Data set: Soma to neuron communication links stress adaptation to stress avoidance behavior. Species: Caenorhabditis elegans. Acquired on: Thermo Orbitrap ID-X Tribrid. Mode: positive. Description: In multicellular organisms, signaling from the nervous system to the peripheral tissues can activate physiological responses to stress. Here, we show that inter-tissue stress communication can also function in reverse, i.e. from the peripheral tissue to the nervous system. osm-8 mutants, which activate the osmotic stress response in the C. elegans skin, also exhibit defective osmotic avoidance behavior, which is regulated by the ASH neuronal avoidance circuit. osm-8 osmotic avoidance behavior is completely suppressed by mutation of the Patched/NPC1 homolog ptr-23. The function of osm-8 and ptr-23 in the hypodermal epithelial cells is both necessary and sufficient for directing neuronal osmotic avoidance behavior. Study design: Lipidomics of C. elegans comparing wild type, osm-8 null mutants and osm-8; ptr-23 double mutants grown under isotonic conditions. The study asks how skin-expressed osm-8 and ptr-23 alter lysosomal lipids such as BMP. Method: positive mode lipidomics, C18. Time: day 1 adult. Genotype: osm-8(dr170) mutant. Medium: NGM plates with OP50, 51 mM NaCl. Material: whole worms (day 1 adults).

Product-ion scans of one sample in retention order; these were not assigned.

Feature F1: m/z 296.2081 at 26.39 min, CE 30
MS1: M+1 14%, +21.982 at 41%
128.9534:12 211.1553:20 240.7250:6 296.2079:100

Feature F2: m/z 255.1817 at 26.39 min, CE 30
51.5610:17 75.4978:18 147.2997:20 170.1288:36 173.0190:26 255.1821:100

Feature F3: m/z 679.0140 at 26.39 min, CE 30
186.9941:30 268.9991:100 374.7180:29 604.9873:28

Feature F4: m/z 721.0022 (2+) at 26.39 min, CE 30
186.3722:6 228.9834:100 269.0014:6 298.6066:5 310.9861:5 392.9904:28 939.9547:5

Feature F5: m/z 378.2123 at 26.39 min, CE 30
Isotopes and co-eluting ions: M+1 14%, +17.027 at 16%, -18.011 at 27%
50.9646:47 74.0959:39 93.0690:39 128.9530:100 263.3253:48

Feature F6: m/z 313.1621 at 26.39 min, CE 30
62.9817:100 144.9843:24 149.0190:31 181.0835:35 223.1564:21 313.1613:32

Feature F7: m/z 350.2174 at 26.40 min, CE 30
104.9921:100 186.9952:85 268.9974:9

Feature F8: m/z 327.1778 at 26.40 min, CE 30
162.0514:40 245.0738:43 327.1802:100

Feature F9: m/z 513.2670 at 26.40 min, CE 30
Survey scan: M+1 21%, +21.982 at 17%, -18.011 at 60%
98.8699:84 196.9436:100 212.2542:84 415.4113:100

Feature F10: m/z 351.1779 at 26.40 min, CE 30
104.9921:100 186.9953:83 268.9991:8

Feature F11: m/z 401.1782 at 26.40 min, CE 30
59.0604:100 88.1122:52 90.8731:48 104.9242:46 121.1317:49 123.0410:60 163.9517:52 173.0466:56

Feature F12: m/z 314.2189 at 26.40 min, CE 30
52.0272:57 87.7697:57 88.1121:100 124.5183:56 161.7326:56 191.4512:61

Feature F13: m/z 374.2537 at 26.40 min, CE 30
53.3164:15 67.2666:11 88.1122:35 100.2108:11 110.0721:12 128.9533:100

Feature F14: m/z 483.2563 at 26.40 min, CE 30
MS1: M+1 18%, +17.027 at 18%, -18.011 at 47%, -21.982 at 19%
55.2778:81 99.5129:100 159.7868:79 328.5695:81 344.7545:86

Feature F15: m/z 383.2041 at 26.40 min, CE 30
100.9155:84 121.0627:85 123.0407:84 153.8356:100 227.0875:93 312.9827:79

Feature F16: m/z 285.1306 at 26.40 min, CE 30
71.0272:20 104.9923:35 116.9343:17 120.9670:30 120.9871:100

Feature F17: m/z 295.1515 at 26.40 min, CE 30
89.9802:38 91.9560:36 104.9156:41 128.9538:62 217.2418:38 225.8849:37 295.1540:100

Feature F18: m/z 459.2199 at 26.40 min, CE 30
59.0604:100 77.0038:36 121.9472:36 128.9536:85 171.1380:33 319.9967:34 336.6580:35

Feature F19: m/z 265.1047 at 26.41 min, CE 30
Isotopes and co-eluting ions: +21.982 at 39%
58.6588:39 59.9135:38 202.0958:43 265.1043:100

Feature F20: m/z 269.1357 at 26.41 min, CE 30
104.9921:100 186.9953:12

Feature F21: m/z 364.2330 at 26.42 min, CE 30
54.3651:7 59.0602:11 65.7897:9 104.9919:100 128.2168:9 200.7650:8 293.6342:7

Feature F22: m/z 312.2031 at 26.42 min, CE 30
50.9069:29 62.9817:100 71.0949:29 86.0598:31 142.8923:36 186.9288:31 312.2031:46

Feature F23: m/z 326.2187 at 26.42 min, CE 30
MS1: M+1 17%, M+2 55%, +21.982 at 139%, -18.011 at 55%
77.0723:36 142.1226:43 242.1483:45 326.2181:100

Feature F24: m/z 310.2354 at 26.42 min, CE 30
57.0696:73 96.3729:86 120.7277:88 166.5797:82 236.9810:89 310.2323:100

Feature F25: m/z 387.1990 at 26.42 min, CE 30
57.0923:39 59.0604:100

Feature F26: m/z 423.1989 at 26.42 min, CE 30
56.5091:51 59.0603:100 81.2163:43

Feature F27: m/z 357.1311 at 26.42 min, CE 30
59.0603:100 109.7371:46 152.2663:46 184.9758:54 232.8298:58

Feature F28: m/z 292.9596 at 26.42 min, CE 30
65.3356:6 127.6745:7 128.9532:100 152.4401:7 186.3481:6 193.2677:9 237.5424:7

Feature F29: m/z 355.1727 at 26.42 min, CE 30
51.9233:36 57.0804:35 191.0289:100 355.1764:45

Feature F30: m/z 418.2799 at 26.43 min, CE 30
59.0604:90 88.1121:100 90.0077:46 128.9537:46 236.9183:40 282.0082:41
